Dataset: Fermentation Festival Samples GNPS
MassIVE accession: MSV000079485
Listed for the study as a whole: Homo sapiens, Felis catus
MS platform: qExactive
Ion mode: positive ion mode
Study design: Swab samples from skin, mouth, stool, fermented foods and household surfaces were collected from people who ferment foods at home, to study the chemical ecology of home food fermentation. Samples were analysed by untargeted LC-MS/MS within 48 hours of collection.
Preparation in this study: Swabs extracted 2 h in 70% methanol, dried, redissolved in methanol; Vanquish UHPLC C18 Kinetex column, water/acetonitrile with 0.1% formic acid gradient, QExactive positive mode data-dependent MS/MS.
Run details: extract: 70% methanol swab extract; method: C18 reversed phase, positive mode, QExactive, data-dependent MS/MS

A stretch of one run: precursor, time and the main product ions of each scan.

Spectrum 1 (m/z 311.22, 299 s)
107.0859 7
109.1015 7
125.0961 15
142.9384 24
153.0909 5
167.1066 11
169.1224 5
195.1380 5
275.2002 11
293.2105 100

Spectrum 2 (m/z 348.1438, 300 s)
105.0338 16
121.0285 26
149.0596 100
165.0545 88

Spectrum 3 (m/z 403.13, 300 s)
113.9639 100
131.9742 29
193.9201 5
211.9308 36
229.9415 5
241.1248 4
257.1187 7
259.1350 50
277.1457 13

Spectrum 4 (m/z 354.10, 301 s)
107.0858 4
109.1014 3
121.1013 5
135.1167 3
136.1203 4
164.1516 3
233.0782 63
234.0816 100
244.2135 5
262.2243 12

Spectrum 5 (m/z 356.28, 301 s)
109.1017 27
128.1434 70
154.1226 50
169.1221 35
172.1330 59
196.1330 26
261.2207 27
279.2313 35
296.2580 100
356.2786 51

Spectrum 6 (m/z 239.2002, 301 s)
109.1014 100
119.0856 29
121.1012 40
123.1169 55
133.1012 47
137.1324 32
147.1166 38
193.1949 25
203.1792 93
221.1898 41

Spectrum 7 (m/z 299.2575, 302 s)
107.0858 45
109.1014 100
111.1171 48
123.1169 93
133.1010 49
137.1324 47
141.1272 93
147.1167 48
155.1428 99
245.2261 58

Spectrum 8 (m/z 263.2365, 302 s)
109.1014 54
119.0857 26
121.1012 30
123.1168 30
133.1011 38
135.1168 26
147.1167 31
161.1322 28
245.2260 97
263.2364 100

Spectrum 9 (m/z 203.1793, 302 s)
105.0702 19
107.0859 11
109.1011 11
119.0858 21
121.1014 21
133.1010 29
147.1167 33
161.1324 17
175.1476 6
203.1793 100

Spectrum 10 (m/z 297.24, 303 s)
107.0857 49
109.1014 100
121.1013 68
123.1169 60
125.0962 32
127.1118 40
135.1167 81
153.1272 42
261.2206 52
279.2314 74

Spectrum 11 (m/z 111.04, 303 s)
102.6350 100

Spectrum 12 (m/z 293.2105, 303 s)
121.1013 7
149.0596 11
149.0959 19
151.1116 10
163.1114 18
179.1428 23
223.1327 11
247.2051 23
275.1999 17
293.2104 100

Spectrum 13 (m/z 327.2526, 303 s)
107.0858 55
109.1014 79
111.1171 44
123.1168 42
133.1012 48
193.1222 90
245.2260 50
263.2364 44
291.2314 100
327.2508 91

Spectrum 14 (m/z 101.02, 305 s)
101.0237 100
101.0601 41
101.0714 14
101.0795 30

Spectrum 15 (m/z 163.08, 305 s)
105.0338 86
116.9663 21
119.0492 65
139.9820 100
145.0647 3

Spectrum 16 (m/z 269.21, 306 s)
107.0859 54
109.1014 100
121.1013 76
133.1012 56
135.1167 59
141.0909 99
169.1586 50
209.1895 55
251.2000 73
269.2122 58

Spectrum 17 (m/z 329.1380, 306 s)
105.0337 15
119.0492 33
149.0596 75
163.0751 100

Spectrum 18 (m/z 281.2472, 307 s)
107.0857 36
109.1014 100
111.1170 37
119.0856 41
121.1012 40
123.1170 45
133.1012 56
135.1167 32
147.1168 49
245.2258 33

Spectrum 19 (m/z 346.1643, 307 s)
105.0337 7
119.0492 23
149.0596 70
163.0751 100

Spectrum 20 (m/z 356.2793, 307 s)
121.1012 9
128.1434 10
142.1589 100
184.1694 25
261.2209 19
278.2473 16
279.2307 10
296.2578 75
338.2690 15
356.2788 29

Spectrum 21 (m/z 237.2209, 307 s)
107.0858 37
109.1014 51
121.1012 58
123.1169 35
135.1167 64
137.1324 21
149.1323 50
163.1480 33
219.2104 100
237.2208 90

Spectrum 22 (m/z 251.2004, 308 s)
107.0859 30
109.1014 68
119.0856 21
121.1013 37
123.1171 26
135.1167 42
137.0960 31
141.0908 100
151.1117 30
251.2014 45

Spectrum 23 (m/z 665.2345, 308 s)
337.1038 62
337.2337 6
351.1197 100

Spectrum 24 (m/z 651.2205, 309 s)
227.1272 3
337.1037 100
337.2350 6

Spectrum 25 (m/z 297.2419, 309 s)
107.0857 70
109.1014 92
121.1013 96
123.1169 52
135.1167 78
137.1323 40
155.1427 72
243.2100 40
261.2209 100
279.2316 83

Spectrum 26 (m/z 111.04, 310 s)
106.0148 100

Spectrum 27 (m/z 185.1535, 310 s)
107.0856 28
109.1013 22
111.0810 17
116.9720 24
117.9799 21
121.1013 31
139.1113 23
149.1322 57
167.1434 27
185.1532 100

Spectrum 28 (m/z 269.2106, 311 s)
107.0858 26
109.1014 29
121.1013 41
123.1169 23
125.0961 88
135.1167 33
141.1272 53
155.1064 100
223.2053 36
251.2004 27

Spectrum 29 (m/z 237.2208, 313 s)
107.0857 38
109.1013 43
121.1013 66
123.1168 42
135.1167 80
137.1323 27
149.1323 62
163.1479 34
219.2104 94
237.2208 100

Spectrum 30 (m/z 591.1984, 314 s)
105.0337 7
133.0859 11
163.0751 62
177.1122 5
307.0935 100
411.3227 10

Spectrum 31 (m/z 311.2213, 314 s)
109.1014 38
121.1012 42
125.0961 100
149.0959 39
151.1115 37
163.1115 47
167.1068 41
247.2053 53
275.2001 75
293.2106 94

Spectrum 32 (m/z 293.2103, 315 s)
107.0858 27
119.0854 20
125.0961 38
149.0960 59
151.1116 35
163.1115 36
179.1428 85
247.2052 33
275.2003 47
293.2099 100

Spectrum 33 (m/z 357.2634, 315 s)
109.1015 10
123.1167 14
135.1169 14
141.1272 27
209.1534 17
237.1478 25
293.2470 42
303.2309 24
321.2414 100
357.2608 26

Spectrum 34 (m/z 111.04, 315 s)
102.9564 100

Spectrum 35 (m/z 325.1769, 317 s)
110.9843 3
138.9789 32
156.9895 100
213.0519 21

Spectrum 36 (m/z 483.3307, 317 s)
109.0650 46
125.0959 9
189.1120 8
383.2937 14
401.3045 58
411.2883 25
419.3148 42
429.2991 100
447.3095 55
465.3215 8

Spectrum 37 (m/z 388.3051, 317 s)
102.0552 38
114.0551 23
118.0499 23
132.0651 9
323.2808 9
340.2841 36
353.2918 25
358.2935 10
370.2942 19
388.3049 100

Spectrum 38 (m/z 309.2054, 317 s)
107.0858 31
109.1013 28
125.0960 29
165.0907 100
171.1016 35
179.1064 46
193.1222 54
245.1894 58
263.2001 36
291.1950 82

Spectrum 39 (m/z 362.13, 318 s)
105.0337 100
106.0370 8
163.0751 48
164.0785 16
165.0808 10
179.0011 4
197.0118 16
215.0223 5
341.0690 4

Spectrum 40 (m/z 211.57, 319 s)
105.0337 100
160.9902 3
179.0012 19
197.0118 80

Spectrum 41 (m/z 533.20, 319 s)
105.0338 100
163.0751 56
197.0119 10
341.0689 4
362.1266 10
381.1002 5
399.1105 5
503.1367 97
504.1411 8

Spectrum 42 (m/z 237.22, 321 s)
107.0858 36
109.1014 41
121.1012 66
123.1169 32
135.1167 70
137.1324 24
149.1323 57
163.1480 36
219.2104 100
237.2209 86

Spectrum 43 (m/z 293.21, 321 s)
107.0858 11
125.0598 19
130.9787 9
135.0804 9
149.0959 10
151.1116 18
163.1116 8
247.2051 34
275.2005 17
293.2088 100

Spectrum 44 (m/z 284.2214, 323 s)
105.0701 9
107.0858 47
133.1011 6
189.1635 19
207.1741 100
235.1687 7

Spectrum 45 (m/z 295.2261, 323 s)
107.0856 53
109.1013 53
119.0855 53
121.1012 41
133.1010 54
147.1168 40
153.0908 72
249.2213 39
277.2157 100
295.2256 65

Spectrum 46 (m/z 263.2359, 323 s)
109.1014 60
119.0856 27
121.1012 30
123.1169 30
133.1009 31
135.1167 24
149.1322 24
161.1323 28
245.2261 92
263.2364 100

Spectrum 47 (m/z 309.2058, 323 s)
109.1012 11
119.0854 8
151.1115 21
179.1063 45
193.1221 43
245.1895 100
263.2000 54
273.1843 9
291.1949 67
309.2056 26

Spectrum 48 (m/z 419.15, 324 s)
105.0337 22
149.0596 97
209.0594 22
253.0854 100

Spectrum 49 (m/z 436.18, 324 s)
105.0337 16
145.1220 4
149.0595 89
155.0700 15
156.0733 7
163.1325 6
164.1360 3
209.0593 11
253.0854 100

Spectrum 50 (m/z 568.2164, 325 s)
105.0337 13
149.0595 100
193.0857 13

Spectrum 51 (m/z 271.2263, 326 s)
107.0858 30
109.1014 70
113.0962 100
119.0855 26
123.1170 42
127.1117 63
133.1012 36
147.1169 25
161.1327 25
217.1949 43

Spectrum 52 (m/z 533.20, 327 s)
105.0337 100
163.0750 66
197.0117 11
301.1083 8
341.0690 5
381.0999 30
399.1106 16
503.1364 79
504.1399 9
521.1467 5

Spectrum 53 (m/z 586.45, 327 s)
105.0336 4
117.0911 14
133.0857 100
155.1788 3
177.1118 19

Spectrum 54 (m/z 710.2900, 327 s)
105.0337 33
106.0371 7
163.0750 32
164.0784 11
365.1352 51
366.1386 96
367.1411 100
368.1437 50

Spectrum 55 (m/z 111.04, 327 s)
108.5224 100

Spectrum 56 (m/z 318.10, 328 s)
179.0012 24
197.0118 100
215.0223 35
295.0841 4

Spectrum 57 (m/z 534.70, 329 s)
105.0337 100
106.0371 22
163.0751 59
164.0784 20
197.0116 10
381.1000 19
382.1036 18
503.1368 25
504.1403 36
505.1422 25

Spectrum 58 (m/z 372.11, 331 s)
105.0338 100
106.0370 14
163.0751 39
164.0784 9
295.0256 4

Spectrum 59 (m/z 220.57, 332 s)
105.0338 100
163.0751 22
179.0012 5
197.0118 22
215.0224 8

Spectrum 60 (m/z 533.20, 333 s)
105.0338 100
163.0751 79
197.0120 10
301.1085 8
319.0473 6
381.1000 44
399.1106 25
503.1368 100
504.1411 10
521.1478 9

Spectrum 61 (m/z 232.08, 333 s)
105.0338 100
163.0751 7
179.0012 11
197.0119 54
215.0223 21

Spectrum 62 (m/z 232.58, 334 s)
105.0338 100
106.0371 11
163.0750 8
179.0011 12
197.0119 60
198.0151 6
215.0224 21
216.0256 3

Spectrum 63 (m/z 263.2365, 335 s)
109.1014 60
121.1013 30
123.1169 31
133.1012 30
135.1167 23
147.1167 31
149.1324 24
161.1322 28
245.2259 100
263.2365 94

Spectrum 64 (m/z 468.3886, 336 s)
111.1170 7
117.0913 3
133.0858 100
177.1120 23
195.1225 5
239.1485 4
283.1747 11

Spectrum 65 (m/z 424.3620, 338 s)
111.1171 7
133.0858 100
151.0964 7
177.1119 15
195.1225 7
239.1484 24

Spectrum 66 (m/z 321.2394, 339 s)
121.1012 3
239.1317 4
257.1419 59
275.1524 100
293.1638 4
298.1357 3
303.2295 13
321.2396 81

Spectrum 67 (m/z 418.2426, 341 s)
123.0076 10
141.0180 41
159.0286 47
169.0129 65
187.0235 100
197.0805 3
215.0182 34
225.0753 8
243.0858 9
271.0806 6

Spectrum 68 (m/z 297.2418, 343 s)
107.0857 11
109.1013 50
121.1012 14
123.1168 24
125.0961 10
127.1117 14
135.1167 17
155.1427 11
169.1220 100
279.2313 19

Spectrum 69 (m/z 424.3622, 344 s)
111.1169 4
133.0858 100
151.0961 8
177.1120 18
195.1225 6
239.1484 23
401.1649 3

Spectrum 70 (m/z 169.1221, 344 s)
105.0701 10
107.0858 13
109.0649 3
109.1014 13
113.0598 17
123.1169 10
127.0751 5
133.1010 11
151.1117 9
169.1220 100

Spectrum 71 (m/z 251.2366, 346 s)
107.0858 6
109.1014 38
121.1012 18
123.1169 6
135.1168 12
141.1273 12
151.1480 9
169.1585 100
183.1743 5
251.2364 43

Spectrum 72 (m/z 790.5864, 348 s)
111.1170 7
117.0910 15
131.0703 7
133.0858 100
177.1120 18

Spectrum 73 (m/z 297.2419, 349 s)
107.0857 30
109.1015 34
121.1012 39
135.1168 46
153.1272 100
169.1585 18
183.1377 92
251.2364 31
261.2206 18
279.2314 24

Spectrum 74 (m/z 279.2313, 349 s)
107.0858 53
109.1013 47
121.1012 52
123.1169 20
135.1168 59
149.0960 16
149.1324 16
153.1272 100
261.2211 17
279.2312 20

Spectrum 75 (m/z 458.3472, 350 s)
121.0648 100
133.0859 85
147.0804 14
160.0449 9
165.0908 73
177.1123 12
209.1171 26
247.2050 27
291.2314 28
315.1796 25

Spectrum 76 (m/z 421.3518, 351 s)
111.1171 5
133.0858 100
151.0962 5
177.1118 13
195.1227 5
239.1484 12

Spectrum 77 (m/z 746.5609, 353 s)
111.1170 7
113.1326 4
117.0910 16
125.1325 3
131.0701 5
133.0858 100
177.1119 20

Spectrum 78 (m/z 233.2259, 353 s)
107.0857 23
109.1013 20
121.1012 100
135.1167 97
137.1323 12
149.1322 33
151.1478 15
163.1472 9
165.1632 7
233.2258 80

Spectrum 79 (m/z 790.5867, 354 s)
111.1169 6
113.1324 3
117.0910 17
131.0701 6
133.0858 100
175.0961 3
177.1118 19

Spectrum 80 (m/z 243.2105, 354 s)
105.0700 5
121.1012 6
131.0854 14
133.1009 11
145.1013 11
147.1160 9
159.1159 17
173.1320 18
187.1480 13
243.2103 100

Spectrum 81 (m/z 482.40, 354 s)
111.1170 6
113.1327 3
117.0910 4
133.0858 100
177.1118 22
195.1222 5
239.1483 5
283.1744 11

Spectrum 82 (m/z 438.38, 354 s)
111.1168 5
133.0858 100
151.0963 8
177.1119 17
195.1224 8
239.1484 30

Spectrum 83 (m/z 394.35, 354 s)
107.0705 9
111.1170 5
113.1325 5
127.1479 3
133.0858 100
151.0963 16
177.1119 20
195.1224 81
377.3260 10

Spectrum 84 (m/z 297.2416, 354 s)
107.0858 56
109.1014 42
121.1012 100
123.1168 20
135.1167 83
149.1323 36
167.1427 39
183.1380 21
233.2258 65
243.2102 20

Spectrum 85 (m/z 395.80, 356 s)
102.0677 8
124.0805 4
133.0858 100
134.0891 14
151.0963 7
177.1119 16
178.1151 4
195.1225 23
196.1259 13
378.3279 4

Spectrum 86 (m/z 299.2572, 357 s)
109.1013 100
111.1170 63
113.0962 85
121.1010 41
123.1169 45
133.1011 38
135.1166 43
147.1166 42
161.1323 38
245.2258 45

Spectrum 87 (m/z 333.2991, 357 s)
107.0706 15
111.1171 4
133.0858 66
151.0963 100

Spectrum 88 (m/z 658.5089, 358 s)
111.1170 4
113.1325 3
117.0910 12
127.1483 3
131.0704 4
133.0858 100
177.1119 20

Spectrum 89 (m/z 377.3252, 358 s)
107.0706 11
111.1171 5
133.0858 100
151.0962 14
177.1118 13
195.1225 35

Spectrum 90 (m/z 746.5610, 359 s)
111.1170 5
113.1327 3
117.0911 16
131.0703 5
133.0858 100
177.1119 20

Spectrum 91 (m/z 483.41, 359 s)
111.1172 5
117.0907 4
133.0858 100
134.0892 30
177.1120 22
178.1155 9
195.1226 4
239.1490 3
283.1753 6
284.1782 7

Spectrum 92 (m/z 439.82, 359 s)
102.0677 11
117.0911 4
124.0806 6
133.0858 100
134.0892 18
151.0963 3
177.1118 15
195.1229 3
239.1480 7
240.1512 8

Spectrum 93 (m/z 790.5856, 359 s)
111.1170 5
113.1326 4
117.0911 19
127.1482 3
131.0701 7
133.0858 100
175.0963 3
177.1119 20

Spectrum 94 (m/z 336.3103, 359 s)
107.0706 12
111.1169 4
133.0858 62
151.0963 100
319.2834 3

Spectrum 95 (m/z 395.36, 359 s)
102.0678 7
107.0704 8
133.0858 100
134.0892 25
151.0963 10
177.1118 19
178.1150 5
195.1223 40
196.1258 25
378.3289 7

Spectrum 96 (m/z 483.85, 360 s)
111.1169 4
117.0911 4
133.0858 100
134.0891 26
177.1119 19
178.1152 9
195.1226 5
283.1753 5
284.1776 4

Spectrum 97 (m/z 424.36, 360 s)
113.1326 4
117.0911 4
133.0858 100
151.0961 7
169.1950 3
177.1118 14
195.1221 5
239.1485 13

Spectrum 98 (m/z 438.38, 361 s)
111.1169 4
113.1325 3
133.0858 100
151.0963 8
177.1119 15
195.1221 8
239.1485 24

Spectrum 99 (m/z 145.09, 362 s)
103.9557 24
121.9662 100
122.0191 26

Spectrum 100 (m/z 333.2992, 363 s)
107.0704 11
133.0858 52
151.0963 100
